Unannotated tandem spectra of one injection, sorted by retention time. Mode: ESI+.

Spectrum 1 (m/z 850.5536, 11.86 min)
[146.9812, 1000]
[226.9556, 145]
[599.4978, 288]
[600.5062, 209]
[723.4872, 432]
[724.4903, 132]
[780.5516, 130]
[782.5688, 833]
[783.5065, 118]
[783.5692, 357]

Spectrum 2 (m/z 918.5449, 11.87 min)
[146.9815, 1000]
[158.9622, 219]
[226.9518, 307]
[577.5176, 241]
[599.5032, 386]
[723.4833, 452]
[724.4915, 212]
[780.5449, 198]
[782.5697, 927]
[783.5766, 623]

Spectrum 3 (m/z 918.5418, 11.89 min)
[146.9829, 758]
[158.9611, 134]
[226.9570, 262]
[577.5184, 137]
[599.5004, 308]
[600.5063, 142]
[723.5039, 489]
[780.5798, 150]
[782.5657, 1000]
[783.5561, 465]

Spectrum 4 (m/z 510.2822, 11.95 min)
[134.9998, 114]
[286.2148, 69]
[306.1618, 47]
[372.1272, 48]
[492.2584, 76]
[510.2786, 1000]

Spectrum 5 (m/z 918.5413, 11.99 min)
[146.9812, 715]
[226.9507, 224]
[577.5204, 290]
[599.4978, 422]
[600.5047, 184]
[723.4865, 411]
[724.4982, 280]
[782.5667, 1000]
[783.5717, 362]
[784.5749, 217]

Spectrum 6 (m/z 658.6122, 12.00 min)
[100.1065, 54]
[119.0903, 65]
[135.0006, 112]
[226.9575, 55]
[247.0819, 48]
[299.1136, 48]
[510.2790, 55]
[658.6030, 1000]

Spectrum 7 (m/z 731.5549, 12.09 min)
[184.0718, 1000]
[185.0728, 55]
[226.9460, 29]
[363.2128, 311]
[364.1677, 30]
[364.2194, 108]
[421.2338, 37]
[659.5933, 38]
[660.6177, 30]
[731.5593, 195]

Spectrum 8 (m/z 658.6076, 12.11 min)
[158.9657, 61]
[226.9547, 20]
[259.1282, 18]
[421.2442, 18]
[658.6156, 1000]

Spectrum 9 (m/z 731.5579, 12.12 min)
[124.9994, 23]
[184.0124, 19]
[184.0722, 1000]
[185.0751, 43]
[226.9490, 42]
[363.2108, 179]
[364.2230, 29]
[421.2384, 31]
[510.2879, 17]
[659.6152, 39]

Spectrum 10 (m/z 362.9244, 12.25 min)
[158.9627, 1000]
[220.1990, 52]
[226.9261, 119]
[226.9537, 238]

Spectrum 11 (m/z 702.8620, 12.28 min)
[125.0013, 20]
[158.9642, 146]
[184.0726, 1000]
[185.0768, 40]
[226.8788, 11]
[226.9505, 591]
[227.9541, 21]
[294.9341, 18]
[362.9262, 60]
[430.9201, 37]

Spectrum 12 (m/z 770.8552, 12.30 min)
[146.9852, 132]
[158.9649, 118]
[184.0736, 979]
[200.9518, 75]
[226.9495, 1000]
[294.9416, 98]
[362.9269, 365]
[430.9103, 280]
[498.9003, 58]
[768.5745, 61]

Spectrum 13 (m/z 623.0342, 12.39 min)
[269.9395, 123]
[393.9733, 196]
[413.9730, 145]
[455.9890, 189]
[475.9883, 194]
[477.9865, 445]
[540.0060, 1000]
[541.0002, 140]
[558.0107, 313]
[623.0318, 970]

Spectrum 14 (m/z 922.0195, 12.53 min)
[104.1129, 49]
[266.8849, 49]
[301.1338, 311]
[308.9267, 43]
[335.0658, 45]
[542.3396, 48]
[622.0286, 48]
[677.9810, 102]
[736.9492, 50]
[922.0137, 1000]

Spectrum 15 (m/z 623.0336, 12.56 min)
[331.9523, 158]
[393.9720, 245]
[413.9742, 152]
[455.9867, 189]
[475.9971, 254]
[477.9884, 389]
[540.0050, 1000]
[541.0068, 136]
[558.0176, 373]
[623.0319, 951]

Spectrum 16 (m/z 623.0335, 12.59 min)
[331.9543, 143]
[393.9699, 278]
[413.9778, 149]
[415.9691, 188]
[455.9879, 197]
[475.9930, 277]
[477.9905, 459]
[540.0063, 1000]
[558.0148, 321]
[623.0316, 888]

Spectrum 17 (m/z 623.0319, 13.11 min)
[331.9536, 120]
[393.9687, 214]
[413.9754, 144]
[415.9708, 131]
[455.9852, 205]
[475.9893, 215]
[477.9882, 393]
[540.0046, 1000]
[558.0179, 316]
[623.0307, 909]

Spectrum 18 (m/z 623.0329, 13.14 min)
[393.9725, 290]
[413.9791, 170]
[415.9700, 160]
[455.9857, 244]
[475.9940, 264]
[477.9881, 449]
[540.0048, 1000]
[541.0065, 132]
[558.0190, 385]
[623.0315, 962]

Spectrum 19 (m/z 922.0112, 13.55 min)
[249.1009, 11]
[392.4525, 12]
[496.0121, 11]
[622.0422, 10]
[789.9841, 25]
[790.0257, 17]
[922.0169, 1000]

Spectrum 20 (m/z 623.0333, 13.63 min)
[393.9719, 249]
[413.9774, 155]
[415.9701, 119]
[455.9889, 210]
[475.9960, 227]
[477.9883, 374]
[540.0059, 1000]
[541.0098, 134]
[558.0150, 286]
[623.0317, 900]

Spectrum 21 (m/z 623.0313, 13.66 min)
[393.9703, 251]
[413.9734, 145]
[415.9719, 166]
[455.9899, 197]
[475.9940, 255]
[477.9896, 393]
[540.0047, 1000]
[541.0097, 109]
[558.0162, 352]
[623.0326, 916]

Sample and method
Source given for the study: animalia
Acquired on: maXis
Preparation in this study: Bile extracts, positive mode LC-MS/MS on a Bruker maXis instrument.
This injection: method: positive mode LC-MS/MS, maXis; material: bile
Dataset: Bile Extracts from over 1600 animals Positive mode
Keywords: Bile Acids, Animals, Bile Salts
MassIVE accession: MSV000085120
